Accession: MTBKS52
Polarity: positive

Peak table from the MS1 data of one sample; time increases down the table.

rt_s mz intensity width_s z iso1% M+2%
544 141.960 3.7e1 6 - - -
546 471.247 2.4e1 3 - - -
547 467.227 9.6e1 4 - - -
547 281.102 8.8e1 4 - - -
547 486.093 7.8e1 5 - - -
547 487.095 5.1e1 3 - - -
547 489.102 4.9e1 4 - - -
547 147.064 3.6e1 5 - - -
547 119.049 2.7e1 4 - - -
547 415.135 2.4e1 3 - - -
547 355.106 2.3e1 2 - - -
547 265.104 2.1e1 5 - - -
547 812.305 2.1e1 4 - - -
547 369.164 9.3e1 3 - - -
547 366.040 3.6e1 5 - - -
547 129.057 2.8e1 4 - - -
547 263.091 2.5e1 3 - - -
547 323.039 2.0e1 4 - - -
549 288.288 4.9e1 5 - - -
551 258.241 4.2e1 6 1 20 -
552 130.968 4.9e1 14 - - -
553 141.961 3.9e1 14 - - -
555 139.988 2.7e1 31 - - -
556 186.959 3.6e1 16 - - -
560 110.017 2.8e1 12 - - -
560 100.507 2.0e1 21 - - -
561 113.964 5.9e1 88 - - -
561 154.986 2.1e1 6 - - -
563 275.201 3.2e1 5 - - -
566 154.992 1.9e1 5 - - -
569 316.283 7.6e1 5 - - -
570 186.957 3.8e1 17 - - -
571 141.962 4.1e1 6 - - -
572 100.508 2.1e1 19 - - -
574 293.210 2.5e1 5 - - -
574 141.958 3.8e1 13 - - -
575 275.201 4.1e1 3 - - -
576 154.991 2.5e1 14 - - -
577 111.981 2.7e1 9 - - -
581 141.964 4.8e1 6 - - -
586 1191.121 3.7e1 4 2 120 -
586 953.088 3.7e1 4 - - -
586 943.493 3.3e1 7 - - -
586 953.889 3.1e1 6 - - -
587 1179.383 7.4e1 7 - - -
587 953.288 4.9e1 4 - - -
587 1179.128 4.3e1 7 2 117 -
587 943.689 4.1e1 4 - - -
587 944.105 3.3e1 5 - - -
587 1179.888 3.2e1 7 - - -
587 1180.365 2.5e1 5 - - -
587 1183.367 2.2e1 6 1 64 -
587 964.064 2.1e1 3 - - -
587 1178.886 2.1e1 5 - - -
587 1191.366 5.8e1 3 1 27 -
587 953.487 4.4e1 7 - - -
587 1191.109 4.0e1 6 1 74 -
587 943.893 3.9e1 5 - - -
587 953.689 3.5e1 6 - - -
587 947.690 2.7e1 5 - - -
587 333.206 2.6e1 3 - - -
587 947.885 2.0e1 7 - - -
588 944.293 3.1e1 3 - - -
588 947.497 2.2e1 6 - - -
588 1178.861 2.0e1 5 - - -
588 1191.378 4.3e1 6 1 36 -
588 944.090 3.0e1 7 - - -
591 943.480 2.0e1 5 - - -
593 186.958 4.3e1 33 - - -
594 130.964 4.3e1 8 - - -
595 139.988 3.2e1 3 - - -
597 141.961 3.5e1 16 - - -
599 387.190 4.9e1 3 - - -
603 186.961 2.8e1 5 - - -
604 437.192 7.7e1 2 - - -
605 446.252 7.5e1 5 - - -
607 295.226 2.3e1 4 - - -
608 130.965 2.9e1 7 - - -
610 293.209 3.8e1 3 - - -
610 139.987 2.6e1 14 - - -
611 360.311 3.7e1 3 - - -
612 141.959 4.5e1 6 - - -
612 335.218 3.3e1 3 - - -
612 115.964 2.7e1 21 - - -
614 110.018 2.6e1 19 - - -
614 253.046 2.6e1 2 - - -
617 360.306 5.8e1 4 - - -
617 346.297 4.4e1 4 - - -
617 139.991 2.5e1 4 - - -
618 703.343 3.7e1 5 - - -
618 279.227 3.2e1 5 - - -
619 368.143 9.2e1 5 2 39 -
619 571.233 6.4e1 4 - - -
619 615.288 4.4e1 4 - - -
619 839.432 3.5e1 3 - - -
619 1069.962 2.3e1 3 2 116 -
619 1353.735 9.4e1 2 1 67 -
619 1407.660 8.7e1 3 - - -
619 1382.202 8.2e1 3 2 84 -
619 1045.514 7.7e1 3 - - -
619 1335.730 6.5e1 3 - - -
619 633.278 6.1e1 3 - - -
619 569.233 5.9e1 3 - - -
619 715.333 5.5e1 4 - - -
619 1372.773 4.5e1 3 - - -
619 1409.650 3.8e1 3 - - -
619 575.263 3.5e1 6 - - -
619 573.234 3.4e1 4 - - -
619 309.205 3.2e1 3 - - -
619 734.289 2.2e1 5 - - -
619 453.246 2.1e1 3 - - -
619 772.303 2.1e1 4 1 61 -
620 673.298 8.0e1 4 1 42 -
620 366.641 5.4e1 3 - - -
620 593.243 4.8e1 4 1 38 -
620 703.821 3.9e1 3 - - -
620 779.299 3.1e1 4 - - -
620 406.188 2.9e1 5 - - -
620 365.648 2.5e1 4 - - -
620 696.844 2.4e1 4 - - -
620 729.312 2.0e1 5 - - -
621 741.284 2.9e1 5 - - -
621 358.157 2.7e1 6 2 58 -
621 572.236 2.1e1 3 - - -
623 460.237 2.4e1 3 - - -
624 115.965 2.3e1 27 - - -
624 139.987 3.0e1 10 - - -
625 337.249 2.0e1 2 - - -
626 498.255 4.1e1 4 - - -
626 450.223 2.4e1 3 - - -
627 336.263 3.3e1 5 - - -
627 1048.519 2.5e1 4 - - -
627 111.520 2.1e1 34 - - -
628 130.968 2.9e1 7 - - -
628 213.148 3.1e1 4 - - -
629 181.122 4.7e1 4 - - -
629 617.235 4.2e1 4 - - -
629 545.278 3.0e1 4 - - -
630 500.319 2.6e1 3 - - -
630 519.637 2.5e1 3 - - -
630 184.072 1.9e1 5 - - -
630 452.233 7.4e1 5 - - -
630 139.986 3.6e1 6 - - -
630 546.281 2.9e1 3 - - -
635 772.286 2.4e1 4 - - -
635 571.240 3.8e1 3 - - -
635 366.644 2.5e1 3 - - -
635 779.293 2.2e1 5 - - -
635 732.773 2.0e1 4 - - -
636 707.320 9.4e1 3 - - -
636 1406.653 8.1e1 4 1 95 54
636 275.200 6.5e1 4 - - -
636 1381.188 6.4e1 3 2 148 -
636 715.329 5.6e1 3 - - -
636 703.816 4.7e1 3 - - -
636 703.335 4.4e1 4 - - -
636 709.421 3.8e1 4 - - -
636 358.157 3.2e1 5 - - -
636 627.236 2.9e1 3 - - -
636 633.271 7.4e1 3 - - -
636 368.142 6.5e1 4 2 46 -
636 593.246 5.9e1 5 - - -
636 678.378 5.8e1 4 - - -
636 315.193 3.6e1 4 - - -
636 674.314 3.4e1 4 - - -
636 735.282 3.4e1 5 - - -
636 269.171 3.2e1 6 - - -
636 263.233 2.9e1 3 - - -
636 479.299 2.7e1 2 - - -
636 741.290 2.1e1 4 - - -
637 723.429 3.1e1 3 - - -
637 667.280 2.6e1 3 - - -
637 1327.573 2.1e1 3 - - -
638 577.273 7.4e1 4 1 38 -
638 648.197 2.2e1 4 - - -
638 596.296 4.8e1 4 - - -
639 617.266 7.1e1 3 - - -
639 468.302 6.5e1 4 1 36 -
639 141.960 4.2e1 7 - - -
639 139.991 2.8e1 7 - - -
640 469.135 2.1e1 6 - - -
641 498.261 5.3e1 4 - - -
641 110.018 2.7e1 28 - - -
641 432.211 3.6e1 3 - - -
642 458.267 6.3e1 5 - - -
642 100.508 2.4e1 35 - - -
642 275.198 3.4e1 2 1 29 -
643 353.273 4.7e1 4 - - -
644 521.321 5.4e1 4 - - -
644 286.623 2.7e1 4 - - -
644 104.106 2.2e1 4 - - -
644 452.240 7.9e1 3 - - -
644 412.208 4.5e1 3 - - -
644 546.276 3.1e1 3 - - -
644 544.770 2.0e1 2 - - -
645 1046.531 2.9e1 6 - - -
645 1046.546 2.9e1 5 - - -
647 113.964 5.2e1 31 - - -
648 141.958 4.0e1 12 - - -
649 128.952 3.5e1 16 - - -
